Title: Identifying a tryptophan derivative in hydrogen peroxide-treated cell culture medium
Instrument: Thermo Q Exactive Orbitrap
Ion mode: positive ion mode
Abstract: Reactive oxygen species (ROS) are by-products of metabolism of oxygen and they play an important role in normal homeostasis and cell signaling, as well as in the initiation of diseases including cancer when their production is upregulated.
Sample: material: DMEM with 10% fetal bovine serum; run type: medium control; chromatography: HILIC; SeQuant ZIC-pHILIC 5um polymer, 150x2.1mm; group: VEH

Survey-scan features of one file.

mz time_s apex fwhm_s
121.088 1045 1.9e5 25
117.102 1045 2.9e4 28
136.107 1046 5.4e4 26
119.081 1046 4.6e4 21
120.104 1048 3.3e4 24
133.069 1049 2.7e4 22
133.125 1051 2.8e4 26
186.944 1052 6.4e4 176
122.006 1056 1.1e5 536
166.064 1065 6.7e4 523
239.922 1070 3.3e4 249
258.109 1072 2.8e4 7
216.631 1074 1.1e5 21
165.142 1078 1.4e5 21
72.081 1078 9.4e4 60
84.081 1083 3.6e4 24
251.159 1084 1.2e5 21
161.091 1084 2.9e4 19
101.116 1092 6.5e4 46
123.594 1094 7.9e4 20
83.086 1098 3.4e4 46
123.055 1099 1.2e5 46
255.097 1102 1.4e5 35
193.094 1103 4.9e4 65
250.050 1108 1.1e5 111
212.150 1117 4.7e4 28
137.071 1124 3.3e5 24
212.040 1126 4.9e4 11
147.081 1131 3.9e4 8
124.041 1133 1.1e5 43
397.183 1135 4.4e4 87
155.092 1138 4.3e4 8
249.066 1138 2.7e4 27
210.108 1139 4.1e4 26
212.150 1141 6.7e4 15
130.059 1141 4.4e4 14
226.086 1141 4.2e4 27
149.023 1141 3.4e4 567
225.051 1141 2.7e4 26
112.076 1141 2.6e4 33
358.199 1142 2.9e5 20
406.188 1142 1.9e5 88
191.076 1142 1.8e5 23
366.214 1142 1.1e5 22
148.110 1142 4.9e4 26
154.130 1142 4.2e4 23
136.100 1142 3.9e4 20
231.068 1142 3.5e4 29
154.123 1144 1.6e5 22
191.102 1145 2.0e5 23
177.109 1145 1.8e5 22
129.102 1145 1.5e5 27
209.074 1145 5.8e4 29
199.090 1145 5.5e4 25
251.134 1145 3.3e4 27
147.145 1146 1.2e5 8
199.116 1146 6.9e4 22
267.112 1146 4.0e4 24
130.060 1146 3.9e4 16
212.151 1148 6.5e4 8
406.690 1148 6.3e4 91
155.161 1148 5.9e4 15
266.078 1148 2.8e4 26
145.013 1148 2.6e4 22
212.038 1152 6.3e4 7
155.091 1152 5.0e4 7
128.071 1152 3.5e4 54
144.950 1152 2.6e4 30
82.014 1154 2.6e4 19
124.041 1165 9.7e4 40
212.149 1168 4.7e4 14
193.094 1177 3.7e4 35
88.087 1179 3.8e4 28
175.077 1189 1.3e5 7
212.039 1189 5.8e4 49
138.105 1189 3.6e4 7
124.041 1192 1.1e5 22
74.109 1192 2.7e4 110
112.087 1195 6.0e4 758
199.169 1195 2.7e4 529
175.076 1196 2.1e5 8
185.080 1197 1.8e5 5
180.044 1197 1.0e5 272
138.105 1198 8.4e4 9
212.039 1200 6.1e4 8
212.152 1200 4.6e4 12
166.046 1200 4.1e4 402
185.081 1201 2.8e5 11
212.038 1201 6.1e4 39
144.950 1201 2.6e4 60
130.097 1203 1.4e5 35
197.100 1203 1.1e5 27
207.109 1204 1.4e5 25
229.116 1204 1.2e5 23
396.214 1204 4.6e4 29
219.082 1204 3.4e4 24
248.122 1204 3.0e4 27
184.130 1205 3.5e5 29
176.116 1205 2.8e5 31
124.041 1205 1.1e5 13
